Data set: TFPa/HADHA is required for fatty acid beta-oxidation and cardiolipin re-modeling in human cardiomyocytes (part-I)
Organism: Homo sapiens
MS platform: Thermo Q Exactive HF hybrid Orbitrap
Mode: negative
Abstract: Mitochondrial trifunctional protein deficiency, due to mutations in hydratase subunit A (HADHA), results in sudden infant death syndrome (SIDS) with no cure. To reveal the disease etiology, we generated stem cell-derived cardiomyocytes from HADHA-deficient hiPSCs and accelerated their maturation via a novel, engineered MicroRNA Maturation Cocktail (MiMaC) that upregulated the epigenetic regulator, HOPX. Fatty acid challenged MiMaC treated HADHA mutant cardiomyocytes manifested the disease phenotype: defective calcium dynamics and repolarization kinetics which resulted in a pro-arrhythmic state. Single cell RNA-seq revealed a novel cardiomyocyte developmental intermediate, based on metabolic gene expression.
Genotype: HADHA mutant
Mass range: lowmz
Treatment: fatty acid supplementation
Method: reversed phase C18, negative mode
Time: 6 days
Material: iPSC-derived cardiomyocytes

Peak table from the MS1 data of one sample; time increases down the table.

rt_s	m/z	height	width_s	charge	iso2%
630	215.8991	1.3e5	8	-	-
630	208.3509	1.3e5	7	-	-
631	212.1311	8.1e5	16	-	-
632	178.0614	1.5e5	10	-	-
632	111.0188	1.2e5	3	-	-
632	473.2826	1.1e5	3	-	-
633	391.3188	1.6e5	7	-	-
633	211.2267	2.0e5	4	-	-
633	181.0085	1.2e5	4	-	-
633	212.9257	2.3e5	2	-	-
633	116.9333	1.4e5	2	-	-
634	134.0349	2.1e5	85	-	-
635	166.9929	1.3e5	2	-	-
636	212.0153	6.2e5	2	-	-
636	139.0059	5.7e5	7	-	-
636	116.9197	3.5e5	4	-	-
636	141.0522	3.4e5	6	-	-
636	121.9428	2.1e5	6	-	-
637	212.1332	7.7e5	10	-	-
637	134.0461	1.5e5	17	-	-
638	332.2707	1.4e5	3	-	-
638	215.8963	1.3e5	13	-	-
638	266.9631	1.1e5	3	-	-
638	212.9266	2.3e5	3	-	-
638	211.2278	2.3e5	4	-	-
639	877.6641	2.0e5	6	-	-
639	345.1372	1.7e5	9	-	-
639	141.0184	1.8e5	3	-	-
639	893.6839	1.2e5	4	-	-
640	316.9846	1.4e5	5	-	-
640	620.4651	1.4e5	7	-	-
640	403.3069	1.4e5	19	-	-
640	435.3415	1.2e5	3	-	-
640	285.2707	1.2e5	11	-	-
640	472.2385	1.1e5	3	-	-
641	311.2956	1.4e5	5	-	-
641	157.0109	1.3e5	6	-	-
641	101.9796	1.2e5	5	-	-
641	344.9792	3.5e5	9	-	-
641	465.3250	2.2e5	8	-	-
641	365.2674	1.8e5	8	-	-
641	282.2521	1.5e5	4	-	-
641	329.1912	1.4e5	2	-	-
641	578.4175	1.2e5	12	-	-
642	383.1747	3.2e5	10	-	-
642	330.9637	2.5e5	6	-	-
642	363.2574	2.0e5	8	-	-
642	453.2347	1.8e5	4	-	-
642	142.0400	1.6e5	5	-	-
642	317.1606	1.5e5	4	-	-
642	140.9850	1.5e5	14	-	-
642	180.9722	1.3e5	3	-	-
642	287.1144	1.3e5	5	-	-
642	533.4067	1.3e5	3	-	-
642	222.9554	1.2e5	4	-	-
642	188.9710	4.4e5	170	-	-
642	294.1795	1.6e5	9	-	-
642	246.0613	1.2e5	3	-	-
643	276.9918	6.7e5	7	-	-
643	262.9763	5.7e5	7	-	-
643	919.7550	3.6e5	4	-	-
643	893.7392	3.4e5	4	1	43
643	359.1537	3.3e5	19	-	-
643	337.2364	3.0e5	4	-	-
643	391.3188	2.1e5	11	-	-
643	379.1975	2.0e5	4	-	-
643	258.2519	1.9e5	6	-	-
643	239.0955	1.9e5	7	-	-
643	508.3758	1.8e5	3	-	-
643	186.0387	1.7e5	4	-	-
643	407.2834	1.5e5	3	-	-
643	256.0830	1.5e5	7	-	-
643	389.2912	1.4e5	4	-	-
643	313.1917	1.3e5	4	-	-
643	407.1921	1.3e5	4	-	-
643	363.2026	1.2e5	4	-	-
643	258.0801	1.2e5	6	-	-
643	145.0502	1.2e5	3	-	-
643	380.2726	1.2e5	5	-	-
643	221.1544	1.1e5	4	-	-
643	141.0522	5.2e5	11	-	-
643	291.0076	4.4e5	8	-	-
643	358.9949	2.8e5	7	-	-
643	164.0456	2.6e5	58	-	-
643	323.2205	2.6e5	5	-	-
643	339.2330	2.5e5	13	-	-
643	394.2880	2.4e5	18	-	-
643	255.0727	2.3e5	16	-	-
643	157.9698	2.0e5	10	-	-
643	921.7559	1.9e5	4	1	-
643	159.0657	1.9e5	7	-	-
643	241.1080	1.7e5	5	-	-
643	351.2520	1.6e5	6	-	-
643	270.9750	1.5e5	9	-	-
643	215.0918	1.5e5	5	-	-
643	172.9571	1.4e5	2	-	-
643	929.7836	1.3e5	2	-	-
643	185.0814	1.3e5	4	-	-
643	378.1540	1.3e5	4	-	-
643	231.0524	1.2e5	7	-	-
643	347.1711	1.2e5	6	-	-
643	127.0365	4.1e5	12	-	-
643	248.9604	1.5e5	6	-	-
644	373.1868	1.2e5	6	-	-
644	119.9458	7.7e5	77	-	-
644	114.9351	3.0e5	54	-	-
644	920.7584	2.2e5	4	-	-
644	705.5542	1.7e5	6	1	-
644	129.0546	1.5e5	6	-	-
644	449.2395	1.4e5	4	-	-
644	360.1481	1.2e5	4	-	-
645	277.0282	1.9e5	14	-	-
645	159.9853	1.3e5	5	-	-
645	130.0399	3.0e5	68	-	-
645	212.0558	2.5e5	8	-	-
645	144.0267	1.9e5	8	-	-
645	558.3300	1.3e5	1	-	-
646	212.0187	7.8e5	11	-	-
646	129.9746	3.2e5	68	-	-
646	128.0342	1.2e5	6	-	-
646	212.1009	1.2e5	5	-	-
647	215.8961	1.3e5	3	-	-
648	212.0967	1.6e5	9	-	-
648	340.9402	1.5e5	4	-	-
648	117.0446	1.3e5	6	-	-
649	266.9631	1.3e5	3	-	-
650	269.2124	1.4e5	14	-	-
650	508.3767	1.8e5	2	-	-
651	212.0168	7.4e5	6	-	-
651	139.0060	6.5e5	5	-	-
651	891.6802	3.4e5	28	1	-
651	934.7301	1.8e5	15	-	-
651	144.0267	1.8e5	5	-	-
651	820.6437	1.7e5	5	-	-
651	134.0461	1.6e5	9	-	-
651	777.5939	1.6e5	7	-	-
651	140.9850	1.4e5	4	-	-
651	369.1590	1.2e5	4	-	-
651	204.9400	1.2e5	7	-	-
651	181.0086	1.2e5	3	-	-
651	331.2675	4.8e5	97	-	-
651	158.9381	2.5e5	8	-	-
651	127.0374	2.1e5	4	-	-
651	157.9698	1.9e5	4	-	-
651	971.7848	1.2e5	3	-	-
651	329.1913	1.2e5	6	-	-
652	133.0508	1.2e5	3	-	-
652	185.9106	2.2e5	6	-	-
652	211.2274	1.9e5	3	-	-
652	151.0391	1.7e5	16	-	-
653	215.8986	1.5e5	19	-	-
654	212.1336	6.6e5	6	-	-
654	212.0211	5.4e5	4	1	-
654	139.0059	5.3e5	3	-	-
654	473.2823	1.3e5	5	-	-
654	197.0480	1.4e5	3	-	-
654	263.9500	1.3e5	4	-	-
654	116.9333	1.3e5	8	-	-
655	345.1375	1.6e5	7	-	-
655	805.6242	1.6e5	2	1	-
655	877.6644	1.3e5	4	1	-
656	450.3155	4.6e5	37	-	-
656	102.9307	3.6e5	19	-	-
656	391.3188	1.8e5	5	-	-
656	920.7146	1.3e5	2	-	-
656	212.9270	2.0e5	5	-	-
656	493.3589	1.9e5	6	-	-
657	212.0525	1.5e5	5	-	-
657	469.2659	1.4e5	12	-	-
657	172.9934	1.2e5	4	-	-
657	212.1002	1.2e5	4	-	-
657	212.0557	2.2e5	17	-	-
658	142.0400	1.6e5	5	-	-
658	370.2439	1.6e5	10	-	-
658	143.0201	1.6e5	11	-	-
659	135.0348	1.7e5	11	-	-
659	118.0035	1.3e5	22	-	-
659	138.0186	1.2e5	9	-	-
659	285.2711	1.1e5	2	-	-
660	481.3310	1.3e5	5	-	-
660	215.0821	1.2e5	4	-	-
660	116.9197	3.2e5	24	-	-
661	158.9381	3.1e5	5	-	-
661	117.9275	1.4e5	12	-	-
661	208.3516	1.4e5	16	-	-
661	288.9476	1.2e5	3	-	-
662	116.9713	5.4e5	47	-	-
662	118.9683	1.7e5	23	-	-
662	115.0753	1.5e5	3	-	-
663	212.0152	5.2e5	2	-	-
663	141.0521	3.4e5	4	-	-
663	820.6437	2.0e5	16	1	-
663	134.0460	1.9e5	5	-	-
663	216.9336	1.8e5	13	-	-
663	279.2330	1.5e5	9	-	-
663	208.3499	1.3e5	7	-	-
663	285.2709	1.2e5	4	-	-
663	215.8997	1.2e5	4	-	-
663	672.4166	1.1e5	12	-	-
663	577.4152	3.0e5	10	1	-
663	185.9106	2.6e5	3	-	-
663	102.9556	2.5e5	17	-	-
663	239.0954	2.1e5	6	-	-
663	417.3224	2.0e5	7	-	-
663	391.3187	1.8e5	7	-	-
663	1115.8936	1.5e5	3	-	-
663	316.9845	1.4e5	2	-	-
663	349.2416	1.2e5	2	-	-
663	223.9845	1.2e5	5	-	-
663	533.4068	1.2e5	3	-	-
664	394.2882	2.5e5	10	-	-
664	157.9698	1.8e5	5	-	-
664	134.0461	1.4e5	2	-	-
664	323.2206	1.3e5	3	-	-
664	212.1294	7.7e5	6	-	-
664	187.0091	2.6e5	182	-	-
664	109.0395	2.6e5	5	-	-
664	199.1701	1.3e5	3	-	-
665	330.9637	1.8e5	13	-	-
665	277.0282	1.8e5	6	-	-
665	341.1279	1.3e5	8	-	-
665	391.4268	1.2e5	6	-	-
665	253.2172	1.2e5	5	-	-
665	123.0552	1.1e5	4	-	-
666	144.0267	1.9e5	13	-	-
666	921.7707	1.5e5	4	1	-
666	111.0188	1.3e5	3	-	-
666	159.9854	1.3e5	7	-	-
667	212.0174	7.9e5	24	-	-
667	337.2365	1.4e5	4	-	-
667	208.3529	1.4e5	7	-	-
667	215.8966	1.3e5	6	-	-
667	434.3387	6.0e5	17	1	-
667	118.0399	3.8e5	62	-	-
667	174.9539	2.4e5	7	-	-
667	151.0391	1.9e5	16	-	-
668	146.0237	1.2e5	6	-	-
668	934.7298	2.3e5	8	1	-
668	297.2436	1.9e5	9	-	-
668	777.5939	1.4e5	8	-	-
668	391.1491	1.3e5	11	-	-
668	121.9429	2.7e5	45	-	-
668	212.9276	2.3e5	4	-	-
668	211.2265	2.2e5	5	-	-
668	891.6806	2.1e5	11	-	-
668	1001.8071	1.6e5	5	-	-
668	142.0400	1.6e5	9	-	-
668	311.2956	1.5e5	8	-	-
668	252.9474	1.2e5	4	-	-
668	778.5966	1.1e5	1	-	-
669	269.2124	1.9e5	5	-	-
669	365.2674	1.7e5	11	-	-
669	334.9505	1.3e5	12	-	-
670	143.0703	1.4e5	6	-	-
671	212.1335	6.2e5	2	-	-
671	212.0142	3.3e5	5	-	-
671	212.9246	1.7e5	2	-	-
671	391.4336	1.3e5	6	-	-
672	209.0041	4.8e5	107	-	-
672	109.0395	2.6e5	20	-	-
672	340.9403	2.1e5	10	-	-
672	705.5536	1.8e5	2	-	-
672	1001.8098	1.6e5	3	1	-
672	259.1188	1.6e5	8	-	-
672	244.9531	1.4e5	3	-	-
672	351.2519	1.2e5	2	-	-
672	426.9822	1.2e5	4	-	-
672	933.7279	3.1e5	11	-	-
672	226.9627	1.7e5	6	-	-
672	256.0830	1.5e5	7	-	-
672	282.2521	1.3e5	10	-	-
673	212.1322	7.7e5	6	-	-
673	166.9829	1.1e5	3	-	-
674	134.0461	2.0e5	10	-	-
674	178.0614	1.1e5	4	-	-
674	202.9869	8.0e5	202	-	-
674	302.0887	3.4e5	38	-	-
674	155.0704	3.2e5	10	-	-
674	819.6411	3.0e5	16	-	-
674	465.3260	2.7e5	5	-	-
674	493.3594	2.3e5	11	-	-
674	391.3187	2.1e5	18	-	-
674	258.2519	1.9e5	3	-	-
674	284.9907	1.9e5	10	-	-
674	333.1556	1.8e5	8	-	-
674	473.2825	1.4e5	2	-	-
674	245.9837	1.3e5	5	-	-
674	369.1590	1.3e5	5	-	-
674	445.3540	1.2e5	7	-	-
675	116.9197	3.6e5	27	-	-
675	212.9260	2.1e5	5	-	-
675	211.2284	2.0e5	2	-	-
675	403.3069	1.7e5	4	-	-
675	212.0999	1.2e5	6	-	-
675	117.0446	1.2e5	6	-	-
675	389.2913	1.1e5	5	-	-
675	158.9382	2.6e5	7	-	-
675	329.1913	1.1e5	6	-	-
676	140.9851	1.5e5	13	-	-
676	116.9333	1.4e5	7	-	-
676	605.4473	1.2e5	3	-	-
676	133.0509	1.1e5	8	-	-
676	215.8968	1.4e5	8	-	-
676	117.9179	1.4e5	4	-	-
677	368.2473	6.6e5	26	-	-
677	370.2441	2.0e5	21	-	-
677	211.2261	1.7e5	3	-	-
677	212.9284	1.5e5	5	-	-
677	380.2729	1.4e5	8	-	-
677	563.3997	1.3e5	3	-	-
677	391.1446	1.2e5	2	-	-
677	451.3108	1.2e5	4	-	-
677	216.9336	2.6e5	23	-	-
679	117.9275	1.8e5	15	-	-
679	166.9929	1.2e5	3	-	-
679	407.2836	1.1e5	2	-	-
681	212.0201	7.3e5	5	-	-
681	139.0060	6.0e5	11	-	-
681	160.9729	4.9e5	48	-	-
681	212.0558	2.6e5	10	-	-
681	143.1066	1.3e5	2	-	-
681	215.8993	1.4e5	4	-	-
682	212.0967	1.4e5	11	-	-
682	208.3519	1.5e5	15	-	-
683	156.9801	7.7e5	49	-	-
683	220.0198	2.6e5	17	-	-
683	933.7273	2.4e5	8	-	-
683	160.9786	1.9e5	26	-	-
683	705.5535	1.6e5	3	-	-
683	919.7114	1.5e5	6	1	-
683	395.2656	1.4e5	2	-	-
684	369.2409	1.1e6	25	-	-
684	139.0059	7.0e5	5	-	-
684	102.9308	4.3e5	25	-	-
684	469.2659	2.2e5	3	-	-
684	481.3312	1.8e5	5	1	52
684	240.9785	1.6e5	18	-	-
684	137.0346	1.5e5	3	-	-
684	326.1877	1.3e5	3	-	-
684	391.3120	1.2e5	8	-	-
684	373.1867	1.2e5	5	-	-
684	212.0515	1.3e5	11	-	-
685	141.0184	1.7e5	10	-	-
686	492.3624	1.0e6	13	-	-
686	158.9382	3.0e5	2	-	-
686	805.6248	1.4e5	5	-	-
686	605.4469	1.2e5	8	-	-
686	104.9526	1.2e5	2	-	-
686	373.3144	1.2e5	7	-	-
687	619.4623	2.9e5	11	-	-
687	122.0348	1.6e5	17	-	-
688	340.9403	2.1e5	5	-	-
688	185.9105	2.1e5	7	-	-
688	157.9698	1.3e5	6	-	-
688	1116.8967	1.3e5	7	-	-
688	1002.8113	1.2e5	6	-	-
688	892.6828	1.2e5	6	-	-
688	244.9528	1.1e5	5	-	-
688	819.6409	2.7e5	7	1	-
688	777.5935	1.7e5	6	1	-
688	212.9275	1.7e5	2	-	-
688	473.2823	1.3e5	4	-	-
688	311.2957	1.3e5	8	-	-
689	223.0198	3.5e5	87	-	-
689	305.0231	1.5e5	3	-	-
689	117.0077	1.2e5	2	-	-
689	116.9333	1.2e5	9	-	-
690	134.0461	2.1e5	27	-	-
690	1001.8080	1.5e5	6	-	-
690	107.0239	1.2e5	7	-	-
690	102.9366	1.2e5	5	-	-
690	144.0268	1.4e5	7	-	-
691	215.9005	1.2e5	4	-	-
691	218.0061	1.1e5	13	-	-
692	212.0198	7.7e5	8	-	-
692	140.9854	1.7e5	4	-	-
692	145.0502	1.3e5	2	-	-
692	240.1059	1.2e5	3	-	-
693	236.9712	4.2e5	212	-	-
693	359.1536	3.3e5	10	-	-
693	115.0388	1.3e5	4	-	-
693	139.0059	6.2e5	8	-	-
693	379.2694	5.4e5	15	-	-
693	316.1041	5.3e5	13	-	-
693	344.9791	4.6e5	8	-	-
693	212.1276	4.6e5	3	-	-
693	141.0521	4.3e5	2	-	-
693	129.9746	3.6e5	34	-	-
693	394.2881	3.1e5	12	-	-
693	159.0657	2.2e5	11	-	-
693	291.0439	2.0e5	5	-	-
693	294.1794	1.6e5	7	-	-
693	587.5085	1.6e5	3	-	-
693	273.1346	1.5e5	8	-	-
693	419.2290	1.5e5	6	-	-
693	375.2027	1.4e5	3	-	-
693	345.1558	1.4e5	3	-	-
693	243.1237	1.3e5	3	-	-
693	142.9952	1.2e5	3	-	-
693	300.1270	1.2e5	6	-	-
